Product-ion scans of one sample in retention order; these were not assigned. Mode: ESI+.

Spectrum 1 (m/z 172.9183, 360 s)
m/z;Abund
158.0033;100
158.0123;22
158.0592;6
158.0857;9
158.0976;6
159.0990;11

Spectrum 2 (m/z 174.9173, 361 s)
m/z;Abund
150.0269;4
150.0563;6
158.0005;100
158.9582;8
158.9689;5
159.1032;5
171.0464;6

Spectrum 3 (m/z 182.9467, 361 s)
m/z;Abund
151.0789;79
155.0850;100
157.1038;60
177.1259;60
177.1363;74

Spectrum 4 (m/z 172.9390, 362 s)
m/z;Abund
155.9764;7
157.0893;15
158.0028;100
158.0862;6
167.0802;7
170.1025;7

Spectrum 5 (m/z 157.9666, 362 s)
m/z;Abund
156.9060;1
157.0088;1
157.0861;5
157.1026;8
157.1193;1
158.0008;25
158.0101;8
158.0963;100
158.1196;3
158.1534;72

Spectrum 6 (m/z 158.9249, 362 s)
m/z;Abund
155.1354;100

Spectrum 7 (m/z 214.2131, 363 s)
m/z;Abund
154.9636;4
172.9555;51
172.9756;100
173.9570;6
173.9808;7
174.9545;41
176.9514;9

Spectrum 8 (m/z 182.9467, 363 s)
m/z;Abund
153.0849;47
166.1225;100

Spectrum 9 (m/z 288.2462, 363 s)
m/z;Abund
188.0527;16
206.9173;17
208.8965;16
208.9236;22
249.0287;18
249.1402;16
249.9936;16
250.0489;16
250.1002;38
288.2467;100

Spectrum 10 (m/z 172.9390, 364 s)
m/z;Abund
156.0182;10
157.1494;10
157.9787;10
158.0007;100
158.0092;78
158.0919;10

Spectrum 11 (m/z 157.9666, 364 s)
m/z;Abund
156.9899;1
157.0033;1
157.0828;8
157.1026;2
157.1382;2
157.9303;1
158.0035;39
158.0276;1
158.0957;100
158.1536;59

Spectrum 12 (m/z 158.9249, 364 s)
m/z;Abund
154.0994;53
154.9784;62
157.0674;56
157.0830;100

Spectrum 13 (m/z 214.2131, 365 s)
m/z;Abund
158.9541;3
158.9660;3
172.9579;52
172.9761;100
173.9795;16
174.9558;40
174.9775;4
175.9575;3
176.9525;3

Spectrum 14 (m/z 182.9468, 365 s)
m/z;Abund
151.0651;100
151.0712;88
153.0125;57
157.0665;65
166.0191;44
167.0907;47
177.1177;45

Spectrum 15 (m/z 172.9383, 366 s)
m/z;Abund
151.1499;8
151.9740;14
155.0828;8
156.0752;8
157.0891;11
157.9989;100
158.0082;63
159.0991;8
170.8164;8
170.8920;11

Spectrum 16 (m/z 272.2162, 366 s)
m/z;Abund
188.9769;67
189.9731;76
190.9422;55
230.2449;62
230.2541;37
231.0279;44
233.0026;57
235.1787;37
256.2677;100
258.1432;45

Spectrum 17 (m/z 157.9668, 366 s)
m/z;Abund
156.9871;1
157.0110;1
157.0801;1
157.0913;3
157.1028;1
157.2059;1
158.0026;28
158.0961;100
158.1193;1
158.1547;45

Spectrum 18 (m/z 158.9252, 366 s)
m/z;Abund
158.0032;48
158.0957;100
158.1543;48
158.9635;4
159.0782;4
159.0946;7
159.1025;10
159.1176;7
159.1528;4
159.1637;8

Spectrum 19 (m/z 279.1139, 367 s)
m/z;Abund
195.9107;100
197.9156;20
200.0035;27
201.0483;69
213.8904;57
236.9437;20
239.8930;23
240.9805;44
241.8883;68
263.1767;21

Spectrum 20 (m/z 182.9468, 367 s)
m/z;Abund
151.0755;100
155.0994;73
160.9150;70
164.0471;68
164.9756;55
165.0614;55

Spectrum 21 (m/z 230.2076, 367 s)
m/z;Abund
158.9590;76
169.9599;50
188.0499;50
188.9024;74
189.0537;48
189.9361;100
189.9787;57
190.0093;54
212.2354;61
215.1403;50

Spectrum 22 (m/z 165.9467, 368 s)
m/z;Abund
155.9749;100

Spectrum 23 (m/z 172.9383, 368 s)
m/z;Abund
155.0720;9
157.0557;9
158.0019;100
158.0098;29
158.0950;5
158.9598;4
159.0827;4
159.1043;11
169.2026;6

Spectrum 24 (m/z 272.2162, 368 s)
m/z;Abund
189.9778;95
190.9472;100
191.1288;57
202.9260;55
211.9348;60
230.2508;70
231.2549;68
231.9146;63
234.2013;56
256.2628;66

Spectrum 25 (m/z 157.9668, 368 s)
m/z;Abund
156.1996;100

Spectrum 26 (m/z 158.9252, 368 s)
m/z;Abund
158.0007;34
158.0098;11
158.0965;100
158.1540;48
158.9638;4
159.0855;3
159.0980;5
159.1060;7
159.1192;4
159.1586;3

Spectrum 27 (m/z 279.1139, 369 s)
m/z;Abund
195.9085;93
201.0359;25
201.0484;25
213.8909;34
218.9289;36
239.1435;38
239.8886;27
240.9716;30
241.8876;100
250.2498;37

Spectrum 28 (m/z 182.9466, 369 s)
m/z;Abund
154.0977;86
159.9690;72
162.0906;86
165.1290;67
167.1393;100
171.0762;78

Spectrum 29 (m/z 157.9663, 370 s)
m/z;Abund
154.9953;100

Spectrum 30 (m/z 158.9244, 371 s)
m/z;Abund
153.9992;42
157.0887;100
157.1002;63

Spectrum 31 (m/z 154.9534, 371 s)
m/z;Abund
151.1945;100

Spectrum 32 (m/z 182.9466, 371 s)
m/z;Abund
151.0783;100
155.0870;53
168.0071;41
180.8026;41

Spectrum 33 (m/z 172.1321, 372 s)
m/z;Abund
153.0456;7
155.0781;5
155.1151;7
156.0897;5
156.9692;9
157.0888;5
157.1033;6
158.0030;100
159.1084;12
166.0832;5

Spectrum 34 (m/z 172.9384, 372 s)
m/z;Abund
152.0451;4
155.0909;6
156.0650;4
157.0700;7
158.0024;100
159.0789;5

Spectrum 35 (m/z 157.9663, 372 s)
m/z;Abund
157.0607;2
157.0672;4
157.0820;5
157.1088;1
157.1378;1
158.0029;31
158.0499;1
158.0704;1
158.0950;100
158.1549;32

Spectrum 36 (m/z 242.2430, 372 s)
m/z;Abund
155.0051;22
159.9633;27
160.9490;22
184.0913;22
185.9810;23
185.9905;28
199.9979;38
203.1067;100
204.1118;36
226.1869;22

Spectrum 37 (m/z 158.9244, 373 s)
m/z;Abund
153.9776;72
157.0895;100

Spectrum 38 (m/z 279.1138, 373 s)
m/z;Abund
195.9118;20
201.0410;9
201.0533;10
213.8900;10
235.1672;21
236.1735;100
237.1783;8
239.0944;13
240.9741;6
241.8862;28

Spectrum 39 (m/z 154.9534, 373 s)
m/z;Abund
153.9739;15
154.0185;10
154.0512;11
154.1577;10
154.1639;27
154.9873;100
155.0819;15
155.0892;34
155.1284;39
155.1575;19

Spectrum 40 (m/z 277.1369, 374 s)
m/z;Abund
195.9102;9
201.0447;4
235.1696;100
236.1756;12

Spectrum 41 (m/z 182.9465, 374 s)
m/z;Abund
151.0739;84
155.0903;100
161.0559;55
165.0463;47
166.0998;45
166.9456;96
178.1187;67
180.0979;63

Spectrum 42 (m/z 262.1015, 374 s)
m/z;Abund
151.9204;30
184.0310;63
201.1261;31
206.0840;29
220.0235;38
221.1050;31
223.1362;30
223.1705;55
223.9093;100
247.1190;35

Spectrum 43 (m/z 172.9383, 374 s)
m/z;Abund
153.1000;9
154.0006;13
154.1262;10
154.9658;10
154.9841;11
157.9986;39
158.0079;100
158.0430;8
158.0986;8
170.8025;8

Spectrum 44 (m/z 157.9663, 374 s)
m/z;Abund
155.0590;100

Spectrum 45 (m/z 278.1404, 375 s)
m/z;Abund
169.1653;13
195.9121;76
197.0492;8
201.0381;16
201.0495;14
208.1558;93
209.1562;33
235.1692;100
236.1734;27
240.9763;9

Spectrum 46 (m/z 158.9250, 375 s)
m/z;Abund
156.0710;100

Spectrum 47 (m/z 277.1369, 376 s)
m/z;Abund
194.9555;12
195.9120;74
196.9138;8
201.0497;17
208.1563;54
235.1701;100
236.1759;8
236.9386;13
238.9735;8
239.1432;10

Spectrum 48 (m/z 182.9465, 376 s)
m/z;Abund
151.0663;95
152.0817;98
165.0548;100
171.8059;81

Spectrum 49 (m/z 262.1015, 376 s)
m/z;Abund
184.0231;78
184.0319;46
188.9565;23
220.0371;24
221.1621;25
223.1652;32
223.1758;30
223.9069;100
246.9469;29
257.1540;29

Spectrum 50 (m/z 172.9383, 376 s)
m/z;Abund
152.0530;6
154.1206;5
154.9918;8
155.0743;5
157.0639;9
158.0013;100
158.9752;5
159.0056;28

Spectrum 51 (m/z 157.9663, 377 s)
m/z;Abund
157.0637;1
157.0871;8
157.0992;5
157.1090;2
157.9510;1
158.0011;33
158.0698;1
158.0960;100
158.1228;1
158.1541;43

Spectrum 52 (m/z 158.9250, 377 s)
m/z;Abund
158.0015;39
158.0463;2
158.0963;100
158.1540;37
158.9632;5
159.0069;3
159.0728;2
159.0982;31
159.1150;18
159.1566;6

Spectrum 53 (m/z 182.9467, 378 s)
m/z;Abund
151.0769;100
159.1230;24
165.0564;18
166.9545;20
170.1173;26

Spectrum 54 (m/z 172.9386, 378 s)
m/z;Abund
153.0809;11
157.0893;13
157.0987;11
157.9938;16
158.0039;100
158.0987;9
159.0750;11
159.1004;11
159.1085;9
159.1192;27

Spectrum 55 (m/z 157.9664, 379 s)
m/z;Abund
157.0831;2
157.1044;13
157.1289;1
157.1674;1
158.0022;44
158.0610;1
158.0739;1
158.0959;100
158.1540;54

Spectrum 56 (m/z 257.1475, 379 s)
m/z;Abund
169.1643;100
173.1295;13
190.1637;19
201.1288;17
208.1516;39
208.1596;82
209.1515;27
215.1852;14
217.0064;16
239.1770;18

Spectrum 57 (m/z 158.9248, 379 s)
m/z;Abund
150.8649;100
157.0924;92

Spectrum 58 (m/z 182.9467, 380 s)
m/z;Abund
149.9741;47
151.0788;100
151.0841;64
162.0408;40
164.1011;53
165.0531;66
165.0616;41
166.0967;66
168.0173;38
171.1147;56

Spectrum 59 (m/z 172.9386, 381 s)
m/z;Abund
153.0349;20
154.1622;8
158.0022;100
159.0640;15
159.1096;14
159.1218;14
160.1224;7
170.8656;7

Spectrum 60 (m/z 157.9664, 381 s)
m/z;Abund
157.0675;1
157.0766;1
157.0829;1
157.0957;1
157.1061;7
158.0010;39
158.0747;1
158.0955;100
158.1161;2
158.1533;33

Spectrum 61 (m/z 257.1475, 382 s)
m/z;Abund
154.9995;28
173.1400;37
176.9343;30
177.9580;39
195.9524;27
216.0498;26
217.0015;100
217.9612;24
219.0603;25
219.9585;36

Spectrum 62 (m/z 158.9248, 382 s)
m/z;Abund
157.9978;23
158.0057;15
158.0959;100
158.1545;63
158.9617;6
159.0084;6
159.0963;23
159.1137;4
159.1533;5
159.1635;4

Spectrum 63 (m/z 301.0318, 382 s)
m/z;Abund
172.8670;45
173.8747;42
213.0526;46
217.8647;42
220.8686;42
221.9610;36
258.9173;40
262.1286;36
262.8662;55
282.2813;100

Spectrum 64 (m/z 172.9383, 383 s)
m/z;Abund
155.0701;5
155.0811;6
157.8979;9
158.0036;100
158.9598;5
159.0018;8
159.1115;5

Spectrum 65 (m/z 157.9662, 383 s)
m/z;Abund
156.0869;100

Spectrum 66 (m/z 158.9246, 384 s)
m/z;Abund
155.1185;100

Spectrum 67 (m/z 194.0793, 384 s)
m/z;Abund
151.9465;10
151.9781;36
151.9859;14
152.9794;11
153.9508;21
153.9610;12
154.9648;58
154.9882;38
155.9723;100
178.9878;15

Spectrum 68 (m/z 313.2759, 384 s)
m/z;Abund
230.8918;7
233.9157;8
238.1368;4
245.9159;6
268.2637;100
269.2741;10
272.0429;9
273.2255;4
276.0905;5
313.2715;8

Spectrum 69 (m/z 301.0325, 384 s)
m/z;Abund
172.8619;75
174.8757;43
216.9994;49
217.8619;100
218.9350;35
261.2072;59
262.8557;91
262.9185;43
282.2809;67
282.2916;37

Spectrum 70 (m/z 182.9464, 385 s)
m/z;Abund
151.0417;59
162.8454;69
164.0642;100
167.9515;61
178.9967;52
182.9502;37

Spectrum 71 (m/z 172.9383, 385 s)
m/z;Abund
153.0579;9
154.0504;7
155.0683;8
157.9939;46
158.0028;100
171.0304;7

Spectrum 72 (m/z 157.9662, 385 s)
m/z;Abund
157.0015;2
157.0605;2
157.0786;2
157.1026;6
158.0019;39
158.0397;1
158.0607;2
158.0737;1
158.0956;100
158.1543;39

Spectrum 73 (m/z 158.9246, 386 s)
m/z;Abund
157.0948;100

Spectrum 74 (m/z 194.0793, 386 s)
m/z;Abund
151.9774;34
151.9861;20
152.9759;10
153.9548;15
153.9626;15
154.9657;56
154.9873;45
155.9745;100
156.9796;11
178.9896;10

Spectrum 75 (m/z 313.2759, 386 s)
m/z;Abund
217.8508;22
231.8501;29
233.9067;32
255.0982;26
265.1696;22
268.2552;72
268.2657;100
268.2758;70
269.2871;28
297.2542;22

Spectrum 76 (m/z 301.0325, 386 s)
m/z;Abund
218.8611;31
219.8976;32
237.1876;34
251.9039;52
259.0412;37
259.9037;36
262.8665;41
264.2381;87
282.2743;100
284.2973;56

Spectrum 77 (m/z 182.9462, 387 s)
m/z;Abund
151.0219;61
151.0749;100
165.0565;74

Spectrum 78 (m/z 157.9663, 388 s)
m/z;Abund
155.1139;100

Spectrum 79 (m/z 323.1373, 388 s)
m/z;Abund
215.1838;36
241.8837;100
242.8958;27
243.8853;49
267.8993;44
283.0890;29
285.0914;64
285.1079;96
285.1684;31
286.1415;20

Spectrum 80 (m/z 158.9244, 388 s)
m/z;Abund
154.0432;100

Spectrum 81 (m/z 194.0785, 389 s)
m/z;Abund
151.9776;74
152.9616;12
152.9773;16
153.9570;33
153.9769;14
154.9679;52
154.9893;37
155.9721;100
156.9617;11
156.9715;16

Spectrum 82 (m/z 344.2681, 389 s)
m/z;Abund
196.1328;17
217.8694;7
226.2103;7
240.2322;100
241.2343;15
257.9010;7
262.8545;9
262.8657;10
302.0748;6
303.0794;7

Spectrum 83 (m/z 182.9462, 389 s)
m/z;Abund
153.0623;83
157.1027;83
158.9650;93
159.9680;72
164.0065;72
166.9449;86
172.9825;100

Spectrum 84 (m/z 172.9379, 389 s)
m/z;Abund
155.0484;10
157.1085;8
157.9933;24
158.0066;100
159.0011;8
166.0724;16
166.9860;8

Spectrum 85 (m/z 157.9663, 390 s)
m/z;Abund
156.0802;100

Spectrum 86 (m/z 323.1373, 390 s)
m/z;Abund
233.1961;16
241.8849;35
243.0799;14
243.8866;44
268.2691;14
279.1087;20
285.1008;100
285.1690;14
286.0993;21
323.1384;42

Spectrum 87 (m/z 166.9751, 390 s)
m/z;Abund
151.0326;29
152.1035;19
155.9742;100
162.0692;19

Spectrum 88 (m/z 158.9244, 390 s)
m/z;Abund
155.0839;100
155.1576;75

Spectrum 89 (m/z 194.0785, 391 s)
m/z;Abund
151.9800;39
153.9487;10
153.9610;23
154.9634;39
154.9705;31
154.9898;53
155.9605;14
155.9745;100
156.9653;8
178.9854;10

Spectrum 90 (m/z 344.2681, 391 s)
m/z;Abund
163.1438;18
196.1253;31
196.1385;56
226.2193;31
240.2268;89
240.2380;100
241.2380;45
262.8615;79
265.8640;23
282.2853;21

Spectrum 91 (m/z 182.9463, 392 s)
m/z;Abund
151.0704;98
153.0161;78
161.8389;69
164.1089;100

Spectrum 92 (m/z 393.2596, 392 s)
m/z;Abund
195.0349;18
290.2383;47
290.2508;41
291.2553;18
311.1276;21
312.8057;27
335.3062;100
352.1158;21
355.1603;36
393.2629;39

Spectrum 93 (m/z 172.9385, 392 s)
m/z;Abund
155.9771;12
157.9879;16
157.9998;100
158.0577;7
159.0969;13
169.8084;6

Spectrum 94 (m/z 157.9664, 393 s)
m/z;Abund
155.8302;100

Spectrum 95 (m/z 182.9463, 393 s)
m/z;Abund
151.0740;57
151.0829;25
155.0663;37
155.0827;51
155.0895;32
168.0011;100
171.8266;32
178.9883;28

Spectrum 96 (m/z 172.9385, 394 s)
m/z;Abund
152.0693;29
157.0880;12
157.9952;40
158.0002;88
158.0091;100
158.0963;24
163.1107;19
168.9030;12

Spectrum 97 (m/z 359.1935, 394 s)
m/z;Abund
174.0267;100
175.0389;80
312.2706;17
317.1898;17
321.1027;14
322.2763;19
359.1931;16

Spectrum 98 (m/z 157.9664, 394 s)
m/z;Abund
154.1333;27
156.0955;100

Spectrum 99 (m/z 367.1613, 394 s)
m/z;Abund
268.2626;100
268.2737;35

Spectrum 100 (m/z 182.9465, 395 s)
m/z;Abund
153.0155;100
154.0939;96
158.0629;47
165.1119;86
166.0613;55
167.0806;90
171.9726;57
181.2027;49

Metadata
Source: Zostera marina
Method: UPLC-QTOF DDA MS/MS, 1 uL injection
Material: leaf
Extract: whole leaf, methanol ASE
Project: Zostera 171106 CDWpeak 150-1200mz
